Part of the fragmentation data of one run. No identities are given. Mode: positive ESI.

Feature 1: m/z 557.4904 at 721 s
#mass/charge	I(rel)
557.491	100
279.193	49
280.199	9
352.894	4
555.348	4
226.955	4
422.877	3
216.918	2
554.821	2
362.925	2
80.030	2
90.977	2
489.301	2
205.102	2

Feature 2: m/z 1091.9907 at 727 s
#mass/charge	I(rel)
557.489	100
279.193	53
558.495	31
559.512	18
560.518	8
558.552	7
226.951	6
430.916	6
280.193	5
362.922	4
737.842	4
1009.313	4
566.896	4
876.812	4

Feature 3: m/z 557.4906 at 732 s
#mass/charge	I(rel)
557.495	100
279.195	34
280.199	4

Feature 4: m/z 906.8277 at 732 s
#mass/charge	I(rel)
226.953	100
631.254	82
537.230	76
582.227	44
555.242	42
634.880	39
362.927	36
613.248	35
903.567	33
587.266	32
581.223	32
904.562	29
556.245	28
520.243	26

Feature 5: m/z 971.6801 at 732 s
#mass/charge	I(rel)
226.953	100
557.502	45
702.867	41
362.928	37
430.918	35
279.196	32
838.840	29
693.386	22
558.499	22
692.379	15
770.849	14
909.540	13
566.886	11
441.308	11

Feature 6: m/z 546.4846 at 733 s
#mass/charge	I(rel)
546.487	100
544.543	37
543.393	9
263.118	7
510.370	7
294.956	7
178.997	6
243.939	6
270.993	6
479.211	6
184.888	6
158.965	5
544.478	5
230.934	5

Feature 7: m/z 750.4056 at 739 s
#mass/charge	I(rel)
709.451	100
710.455	47
711.452	42
226.973	25
685.506	16
712.456	16
158.981	15
430.962	15
746.922	15
557.546	13
362.968	12
747.926	11
583.817	10
298.942	10

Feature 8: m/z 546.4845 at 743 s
#mass/charge	I(rel)
546.485	100
544.542	35
430.916	13
362.931	11
148.960	10
517.395	10
432.976	9
480.532	9
228.235	9
323.154	9
444.351	9
153.128	9
433.788	9
305.133	8

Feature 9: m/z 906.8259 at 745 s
#mass/charge	I(rel)
226.951	100
634.879	34
555.240	28
631.256	23
770.853	22
362.932	22
430.915	22
158.964	18
838.824	14
498.900	14
566.891	13
702.869	12
294.940	12
159.966	9

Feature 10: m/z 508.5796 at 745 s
#mass/charge	I(rel)
508.582	100
440.162	10
226.952	9
441.296	9
506.572	8
506.350	7
301.214	6
464.518	6
270.279	6
270.309	6
492.557	6
158.968	6
374.942	5
441.154	5

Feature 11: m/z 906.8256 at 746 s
#mass/charge	I(rel)
226.953	100
362.925	34
634.876	29
770.850	27
566.893	26
537.228	25
158.964	21
555.239	20
498.898	18
631.258	17
906.827	16
587.264	15
430.918	14
294.938	14

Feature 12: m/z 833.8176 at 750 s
#mass/charge	I(rel)
226.950	100
702.861	49
566.889	40
430.908	35
362.925	22
294.941	20
498.898	15
146.918	13
242.926	12
770.865	12
499.901	11
158.966	11
702.955	11
522.590	10

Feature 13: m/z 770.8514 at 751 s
#mass/charge	I(rel)
226.951	100
566.887	52
430.912	45
498.904	29
158.964	29
362.927	27
634.874	17
498.949	12
431.924	10
228.957	8
770.840	8
702.859	7
227.953	7
291.156	7

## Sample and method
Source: Cyanobacteria
Acquired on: maXis
Preparation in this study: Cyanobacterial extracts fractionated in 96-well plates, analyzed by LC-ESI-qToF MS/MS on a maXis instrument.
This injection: method: LC-ESI-qToF MS/MS, maXis
Data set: Cyanobacteria
MassIVE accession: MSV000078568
